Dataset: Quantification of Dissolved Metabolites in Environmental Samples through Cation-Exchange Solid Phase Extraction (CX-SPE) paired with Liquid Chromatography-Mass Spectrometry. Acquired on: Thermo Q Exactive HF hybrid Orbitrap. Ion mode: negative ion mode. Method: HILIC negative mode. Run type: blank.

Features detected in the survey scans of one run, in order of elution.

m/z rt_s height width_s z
314.878 899 1.6e5 13 -
254.895 899 1.2e5 5 -
64.000 899 9.9e4 28 -
180.942 899 9.6e4 15 -
236.884 899 8.1e4 4 -
212.132 899 6.0e4 49 -
470.899 899 5.4e4 13 -
283.629 899 5.0e4 158 -
152.917 899 4.4e4 11 -
195.927 900 3.3e5 7 -
210.992 900 2.3e5 13 -
176.916 900 1.7e5 7 -
528.952 900 1.6e5 14 -
684.973 900 1.4e5 13 -
721.044 900 6.4e4 10 -
840.992 900 6.3e4 10 -
97.206 901 1.4e5 12 -
230.013 901 1.1e5 11 -
125.899 901 1.0e5 34 -
281.249 901 6.5e4 53 -
232.884 901 5.7e4 17 -
102.055 901 4.6e4 43 -
212.874 901 4.2e4 47 -
122.035 902 2.6e5 9 -
214.081 902 1.5e5 9 -
175.937 902 9.3e4 9 -
148.113 902 7.0e4 12 -
109.941 902 6.6e4 23 -
61.009 902 6.4e4 17 -
233.971 902 5.7e4 9 -
61.027 903 1.1e5 17 -
254.912 903 1.0e5 6 -
180.981 903 1.0e5 22 -
218.944 903 9.7e4 11 -
176.933 903 9.6e4 9 -
253.915 903 9.0e4 7 -
330.893 903 5.2e4 8 -
288.950 904 1.3e5 12 -
114.935 904 1.0e5 29 -
191.020 905 3.0e5 12 -
203.056 905 1.2e5 10 -
270.940 905 9.9e4 6 -
210.972 905 7.5e4 11 -
768.850 905 4.8e4 5 -
452.878 905 4.8e4 5 -
111.008 905 4.5e4 11 -
356.889 905 4.3e4 7 -
270.926 906 3.3e5 8 -
456.809 906 1.6e5 7 -
576.759 906 9.9e4 6 -
478.791 906 7.3e4 7 -
132.029 906 7.2e4 8 -
612.830 906 7.2e4 4 -
146.975 906 4.7e4 7 -
598.741 906 4.5e4 5 -
184.991 907 2.7e5 13 -
238.892 907 2.6e5 15 -
358.842 907 1.3e5 7 -
380.824 907 8.1e4 8 -
162.982 907 4.9e4 13 -
215.094 907 4.4e4 18 -
122.035 908 3.4e5 7 -
190.965 908 2.9e5 12 -
114.994 908 2.7e5 12 -
260.874 908 2.1e5 11 -
195.051 908 6.3e4 11 -
159.031 908 4.6e4 11 -
262.954 908 4.2e4 7 -
300.867 909 1.1e5 12 -
185.999 909 8.4e4 13 -
402.806 909 6.5e4 7 -
500.774 909 5.2e4 7 -
224.907 910 2.8e5 71 -
272.025 910 9.3e4 12 -
116.934 910 5.1e4 87 -
366.839 911 5.3e4 12 -
217.976 911 4.9e4 7 -
132.867 912 5.9e4 68 -
235.954 913 5.3e4 30 -
122.035 916 2.7e5 6 -
188.331 917 7.7e4 17 -
61.027 917 4.9e4 14 -
264.900 918 1.8e5 78 -
232.925 918 1.1e5 75 -
208.935 919 1.2e5 70 -
61.017 919 1.1e5 16 -
283.002 920 5.0e4 19 -
175.966 921 5.8e4 15 -
114.935 923 9.1e4 10 -
121.492 925 4.3e4 13 -
131.975 927 5.0e4 14 -
61.036 928 4.5e4 23 -
243.993 929 2.6e5 17 -
61.004 930 6.0e4 27 -
150.970 930 5.5e4 12 -
157.012 930 4.2e4 36 -
141.001 931 1.1e5 37 -
210.060 931 1.1e5 22 -
112.486 931 5.7e4 13 -
286.913 931 4.5e4 39 -
122.035 932 3.0e5 18 -
113.035 932 1.0e5 91 -
167.993 933 8.1e4 13 -
94.004 933 7.3e4 21 -
210.932 933 5.6e4 44 -
242.177 933 5.1e4 79 -
61.017 934 9.9e4 7 -
139.006 934 9.9e4 16 -
61.998 934 6.3e4 21 -
152.002 934 4.5e4 11 -
114.935 935 8.8e4 12 -
125.899 935 7.2e4 32 -
129.018 936 4.6e4 22 -
122.035 940 3.1e5 6 -
189.040 940 1.5e5 13 -
212.133 940 4.5e4 18 -
173.009 941 6.0e4 13 -
96.969 942 1.8e5 383 -
215.997 942 4.6e4 14 -
212.019 946 4.9e4 17 -
114.935 948 9.6e4 13 -
175.024 950 2.3e5 12 -
122.035 951 3.4e5 5 -
115.029 951 6.3e4 8 -
159.031 951 5.4e4 13 -
139.006 952 8.0e4 38 -
212.130 952 4.2e4 18 -
61.003 954 7.4e4 23 -
223.987 954 4.9e4 13 -
114.935 955 8.1e4 9 -
239.872 955 6.3e4 17 -
238.871 956 1.0e5 18 -
234.872 956 9.1e4 19 -
158.893 956 7.8e4 21 -
125.899 956 6.5e4 32 -
66.009 957 3.1e5 25 -
162.893 957 2.3e5 18 -
240.871 957 1.7e5 17 -
160.892 957 1.5e5 18 -
159.893 957 1.3e5 18 -
135.031 957 8.6e4 23 -
164.895 957 8.4e4 18 -
236.871 957 7.1e4 13 -
61.036 957 5.8e4 7 -
218.068 957 5.0e4 25 -
61.027 957 5.0e4 17 -
156.894 958 1.3e5 16 -
237.872 958 9.8e4 14 -
161.894 958 8.2e4 21 -
242.873 960 7.0e4 12 -
61.017 961 1.0e5 14 -
122.035 962 2.7e5 6 -
116.982 964 8.5e4 41 -
114.935 964 8.3e4 143 -
426.861 964 4.2e4 12 -
212.018 965 4.6e4 38 -
122.035 969 3.5e5 4 -
169.834 972 4.8e4 7 -
211.487 973 4.4e4 40 -
118.040 976 3.3e5 38 -
161.009 980 1.3e5 14 -
212.132 981 4.7e4 10 -
77.969 982 9.5e4 31 -
139.006 985 7.2e4 28 -
242.990 985 5.1e4 25 -
111.008 986 5.8e4 70 -
110.071 986 4.3e4 10 -
61.010 986 4.2e4 7 -
61.997 988 2.4e5 5 -
89.014 988 1.3e5 14 -
212.019 992 4.8e4 12 -
272.019 993 6.0e4 25 -
61.001 996 3.4e5 16 -
61.027 996 5.7e4 35 -
61.004 996 5.3e4 25 -
78.958 997 8.0e4 244 -
223.987 999 6.9e4 12 -
212.017 999 4.8e4 12 -
125.899 1005 6.5e4 51 -
136.942 1006 2.4e5 65 -
61.003 1008 6.1e4 11 -
61.017 1009 1.3e5 5 -
110.939 1013 1.3e5 81 -
196.063 1013 9.3e4 8 -
135.031 1013 8.9e4 10 -
104.024 1013 7.7e4 8 -
200.986 1013 7.5e4 5 -
176.057 1013 7.0e4 23 -
185.046 1013 6.1e4 22 -
242.105 1013 5.0e4 23 -
218.105 1013 5.0e4 27 -
226.109 1013 4.3e4 26 -
206.047 1014 7.8e4 143 -
93.008 1016 2.3e5 19 -
92.050 1016 1.2e5 602 -
183.067 1016 9.5e4 9 -
131.993 1016 8.8e4 11 -
227.105 1016 4.8e4 7 -
157.011 1016 4.2e4 15 -
135.067 1017 7.1e4 9 -
217.977 1017 5.4e4 12 -
240.089 1018 5.7e4 15 -
258.922 1019 6.1e4 155 -
61.009 1019 5.3e4 13 -
183.988 1020 8.9e4 14 -
139.006 1020 7.5e4 22 -
320.896 1020 7.2e4 128 -
223.074 1024 4.5e4 19 -
61.017 1025 1.1e5 17 -
227.643 1025 4.6e4 21 -
116.959 1026 5.9e4 46 -
61.997 1027 2.3e5 5 -
61.027 1027 5.9e4 20 -
218.068 1029 4.5e4 20 -
99.925 1034 1.5e5 20 -
143.915 1034 6.2e4 28 -
117.928 1035 3.5e5 17 -
195.906 1035 2.2e5 17 -
272.884 1035 1.9e5 16 -
212.018 1035 4.8e4 42 -
66.009 1036 2.8e5 22 -
134.894 1036 2.8e5 17 -
114.933 1036 1.6e5 14 -
136.891 1036 1.1e5 13 -
104.024 1036 8.1e4 21 -
196.903 1036 6.4e4 15 -
76.987 1036 6.2e4 10 -
155.036 1036 5.9e4 21 -
132.020 1036 5.8e4 14 -
273.884 1036 4.8e4 17 -
201.089 1036 4.5e4 4 -
97.003 1037 4.3e4 48 -
220.084 1037 4.2e4 34 -
118.926 1038 9.5e4 14 -
215.999 1038 7.1e4 14 -
139.937 1038 5.5e4 67 -
192.911 1039 7.2e4 18 -
162.030 1039 6.1e4 14 -
61.027 1040 5.0e4 11 -
228.070 1041 4.1e4 69 -
220.936 1042 5.7e4 60 -
61.004 1042 4.8e4 17 -
61.002 1043 7.5e4 17 -
219.005 1046 2.6e5 33 -
217.977 1046 5.3e4 10 -
227.640 1046 4.3e4 42 -
122.035 1047 3.5e5 7 -
178.934 1048 4.3e4 35 -
96.976 1049 3.4e5 8 -
209.009 1049 1.2e5 12 -
198.954 1049 1.0e5 251 -
196.505 1049 4.4e4 35 -
61.997 1051 2.1e5 5 -
219.506 1051 5.6e4 15 -
168.041 1055 4.5e4 37 -
139.006 1057 6.9e4 40 -
109.941 1059 8.2e4 85 -
61.027 1061 5.7e4 13 -
141.000 1062 1.1e5 90 -
212.020 1064 4.8e4 33 -
135.030 1065 8.6e4 18 -
125.899 1068 6.3e4 34 -
61.003 1071 5.1e4 7 -
61.017 1072 1.2e5 27 -
298.914 1072 5.0e4 55 -
190.002 1075 1.9e5 15 -
93.008 1077 2.0e5 41 -
110.043 1077 1.1e5 44 -
293.177 1077 7.5e4 203 -
213.004 1077 4.3e4 16 -
188.994 1079 4.7e4 10 -
190.503 1080 4.2e4 9 -
211.074 1081 6.9e4 14 -
246.100 1081 4.5e4 14 -
158.035 1082 8.3e4 18 -
61.027 1082 5.9e4 22 -
240.089 1082 5.7e4 8 -
61.002 1083 7.9e4 6 -
360.889 1085 5.2e4 80 -
116.934 1087 5.6e4 41 -
125.035 1091 1.9e5 96 -
110.939 1093 1.0e5 72 -
61.002 1093 6.6e4 14 -
194.940 1095 5.4e4 36 -
61.027 1097 6.9e4 25 -
61.004 1097 4.5e4 7 -
156.041 1099 4.2e4 13 -
96.976 1100 3.4e5 51 -
126.934 1102 5.3e4 30 -
210.989 1102 4.2e4 20 -
169.098 1103 7.6e4 270 -
189.041 1103 4.3e4 12 -
123.056 1104 3.3e5 237 -
137.035 1104 1.9e5 57 -
199.062 1104 6.0e4 14 -
125.899 1105 6.9e4 36 -
227.631 1105 4.4e4 13 -
123.038 1105 4.2e4 36 -
112.003 1105 4.1e4 23 -
61.997 1106 2.5e5 12 -
61.036 1108 4.9e4 15 -
224.094 1108 4.3e4 44 -
152.986 1108 4.1e4 8 -
196.976 1111 2.1e5 12 -
114.935 1113 7.5e4 17 -
214.081 1114 1.3e5 9 -
61.017 1114 1.2e5 15 -
138.941 1120 4.5e4 80 -
61.027 1121 5.2e4 21 -
125.899 1122 5.8e4 11 -
101.060 1125 2.7e5 423 -
61.027 1125 7.5e4 4 -
178.934 1125 5.9e4 11 -
114.935 1129 8.0e4 9 -
88.987 1130 1.1e5 133 -
212.017 1130 4.9e4 71 -
211.997 1130 6.5e4 14 -
141.000 1132 9.4e4 109 -
108.039 1134 1.1e5 38 -
125.899 1134 5.8e4 65 -
270.992 1136 1.5e5 13 -
61.003 1137 6.1e4 15 -
112.996 1138 8.3e4 13 -
212.017 1139 4.4e4 27 -
123.019 1140 1.2e5 95 -
228.089 1140 1.1e5 50 -
227.002 1140 5.5e4 16 -
225.004 1140 4.3e4 11 -
61.115 1141 1.7e5 23 -
185.083 1141 1.1e5 32 -
187.098 1141 5.0e4 45 -
206.068 1141 4.1e4 92 -
117.020 1142 7.8e4 11 -
210.079 1145 1.2e5 176 -
196.063 1145 8.2e4 43 -
244.084 1145 5.6e4 30 -
121.040 1146 2.6e5 101 -
114.019 1146 1.6e5 166 -
170.047 1146 4.6e4 17 -
201.089 1146 4.2e4 11 -
218.068 1147 5.1e4 40 -
61.996 1148 2.6e5 14 -
61.017 1153 1.3e5 13 -
205.997 1153 1.1e5 16 -
312.012 1160 7.1e4 95 -
61.027 1160 6.5e4 8 -
199.007 1160 4.1e4 14 -
164.057 1162 4.3e4 12 -
184.007 1165 4.6e4 28 -
160.070 1166 4.9e4 47 -
114.935 1168 7.5e4 32 -
151.070 1169 4.6e4 76 -
476.828 1171 5.5e4 9 -
227.619 1171 4.6e4 20 -
61.027 1173 5.9e4 48 -
244.976 1175 1.2e5 13 -
99.988 1176 4.7e4 10 -
61.997 1180 2.6e5 13 -
123.067 1181 4.7e4 11 -
199.074 1182 5.9e4 27 -
168.492 1182 4.2e4 14 -
176.065 1184 4.5e4 57 -
200.094 1187 9.5e4 119 -
182.490 1188 1.8e5 18 -
181.986 1188 4.2e4 16 -
167.988 1189 1.3e5 14 -
288.959 1189 4.3e4 9 -
205.987 1190 1.6e5 14 2
182.994 1192 1.1e5 13 -
174.954 1192 9.6e4 146 -
114.935 1192 8.9e4 11 -
321.945 1192 5.4e4 14 -
180.926 1192 5.0e4 167 -
227.613 1193 4.1e4 57 -
61.027 1194 7.1e4 8 -
91.021 1197 1.1e5 533 -
147.019 1199 8.4e4 112 -
347.887 1199 4.8e4 32 -
115.039 1200 1.2e5 338 -
61.010 1206 4.4e4 31 -
114.935 1208 8.0e4 9 -
139.062 1208 4.6e4 111 -
202.991 1209 1.0e5 18 -
416.843 1209 5.9e4 39 -
352.863 1209 4.4e4 63 -
156.943 1210 5.8e4 151 -
337.907 1210 4.2e4 51 -
246.898 1211 4.7e4 104 -
204.913 1213 9.1e4 257 -
61.996 1214 2.9e5 18 -
148.113 1214 5.2e4 29 -
156.041 1215 6.8e4 23 -
84.990 1215 6.6e4 124 -
167.046 1215 5.3e4 18 -
227.069 1215 5.0e4 6 -
187.081 1215 4.7e4 10 -
163.070 1215 4.6e4 10 -
269.116 1215 4.4e4 46 -
85.003 1215 4.2e4 10 -
87.044 1216 1.7e5 414 -
